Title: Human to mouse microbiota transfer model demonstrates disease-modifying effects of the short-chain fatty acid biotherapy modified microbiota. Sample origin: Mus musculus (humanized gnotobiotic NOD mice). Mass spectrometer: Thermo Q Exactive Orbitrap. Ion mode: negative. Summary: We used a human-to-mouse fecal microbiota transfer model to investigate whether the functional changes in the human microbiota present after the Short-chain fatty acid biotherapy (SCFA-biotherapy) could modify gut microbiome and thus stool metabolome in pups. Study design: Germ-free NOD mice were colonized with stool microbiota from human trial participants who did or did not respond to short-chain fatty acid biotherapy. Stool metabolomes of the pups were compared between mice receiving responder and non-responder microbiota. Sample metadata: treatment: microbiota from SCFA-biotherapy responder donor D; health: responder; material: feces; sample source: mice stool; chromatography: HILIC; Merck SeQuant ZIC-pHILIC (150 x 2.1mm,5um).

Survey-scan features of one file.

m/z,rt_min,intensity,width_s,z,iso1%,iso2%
271.119,5.42,3.1e5,5,-,-,-
360.109,5.44,4.8e5,47,-,-,-
235.028,5.44,3.9e5,16,-,-,-
380.098,5.44,3.7e5,20,-,-,-
137.061,5.44,3.3e5,14,-,-,-
226.108,5.44,2.8e5,17,-,-,-
411.238,5.44,2.6e5,25,-,-,-
171.066,5.44,2.5e5,7,-,-,-
335.077,5.45,2.6e5,11,-,-,-
406.198,5.45,2.5e5,7,-,-,-
166.055,5.47,1.1e6,151,-,-,-
516.285,5.47,6.1e5,18,-,-,-
535.363,5.47,5.2e5,43,-,-,-
249.043,5.47,3.1e5,15,-,-,-
519.330,5.47,2.8e5,8,-,-,-
341.197,5.47,2.7e5,11,-,-,-
229.108,5.47,2.6e5,6,-,-,-
489.322,5.47,2.6e5,5,-,-,-
487.307,5.47,2.5e5,9,-,-,-
112.977,5.48,2.8e5,10,-,-,-
300.108,5.48,2.5e5,6,-,-,-
391.176,5.50,2.8e5,16,-,-,-
287.056,5.51,3.9e5,42,-,-,-
355.102,5.53,3.5e5,44,-,-,-
465.324,5.53,3.2e5,6,-,-,-
138.020,5.53,3.2e5,23,-,-,-
385.092,5.53,3.1e5,19,-,-,-
266.067,5.53,2.7e5,6,-,-,-
87.009,5.53,2.7e5,7,-,-,-
239.093,5.54,3.3e5,12,-,-,-
332.115,5.56,2.5e5,5,-,-,-
394.114,5.56,2.5e5,10,-,-,-
367.212,5.57,5.8e5,52,-,-,-
269.249,5.59,2.6e5,5,-,-,-
308.077,5.60,2.9e5,10,-,-,-
504.344,5.60,2.9e5,12,-,-,-
247.082,5.60,2.7e5,20,-,-,-
243.124,5.62,7.4e5,15,-,-,-
335.078,5.62,3.3e5,7,-,-,-
121.058,5.62,2.9e5,4,-,-,-
249.651,5.62,2.5e5,10,-,-,-
153.056,5.62,2.5e5,8,-,-,-
94.981,5.63,1.6e6,139,-,-,-
405.049,5.65,6.8e5,74,-,-,-
315.099,5.65,6.3e5,17,-,-,-
235.619,5.65,4.3e5,44,-,-,-
284.647,5.65,3.8e5,9,-,-,-
471.241,5.65,3.7e5,19,-,-,-
112.976,5.65,3.6e5,15,-,-,-
232.062,5.65,3.0e5,25,-,-,-
333.191,5.65,2.5e5,11,-,-,-
491.366,5.66,4.5e5,52,-,-,-
376.103,5.66,4.4e5,37,-,-,-
283.062,5.66,3.8e5,21,-,-,-
263.140,5.66,3.6e5,21,-,-,-
287.093,5.66,3.3e5,39,-,-,-
393.082,5.66,2.6e5,8,-,-,-
203.129,5.69,8.7e5,22,-,-,-
299.056,5.69,7.1e5,60,-,-,-
465.322,5.69,7.0e5,11,-,-,-
299.128,5.69,6.4e5,25,-,-,-
309.146,5.69,3.0e5,14,-,-,-
174.986,5.71,1.8e6,31,-,-,-
301.144,5.71,1.2e6,40,-,-,-
115.076,5.71,1.1e6,15,-,-,-
261.127,5.71,5.6e5,11,-,-,-
287.128,5.71,5.3e5,71,-,-,-
327.104,5.71,3.8e5,24,-,-,-
349.092,5.71,3.3e5,17,-,-,-
273.098,5.71,2.9e5,29,-,-,-
366.236,5.71,2.9e5,19,-,-,-
279.123,5.71,2.8e5,24,-,-,-
345.168,5.71,2.6e5,6,-,-,-
303.089,5.72,1.2e6,18,-,-,-
344.216,5.72,9.7e5,16,-,-,-
517.353,5.72,6.4e5,60,-,-,-
324.157,5.72,5.6e5,16,-,-,-
467.337,5.72,5.4e5,22,-,-,-
273.135,5.72,4.4e5,33,-,-,-
528.264,5.72,4.2e5,41,-,-,-
491.261,5.72,4.1e5,27,-,-,-
298.141,5.72,4.1e5,28,-,-,-
193.051,5.72,3.8e5,30,-,-,-
364.187,5.72,3.8e5,20,-,-,-
383.207,5.72,3.8e5,29,-,-,-
334.093,5.72,3.5e5,40,-,-,-
451.341,5.72,3.4e5,10,-,-,-
300.108,5.72,3.1e5,34,-,-,-
547.277,5.72,2.9e5,14,-,-,-
167.020,5.72,2.9e5,4,-,-,-
504.351,5.72,2.8e5,12,-,-,-
229.156,5.74,2.2e6,15,1,16,-
305.125,5.74,1.8e6,17,2,30,-
221.028,5.74,1.3e6,40,-,-,-
209.082,5.74,1.1e6,24,-,-,-
293.067,5.74,9.6e5,33,-,-,-
242.609,5.74,7.6e5,17,-,-,-
330.203,5.74,7.4e5,17,-,-,-
163.040,5.74,4.8e5,27,-,-,-
175.097,5.74,4.2e5,17,-,-,-
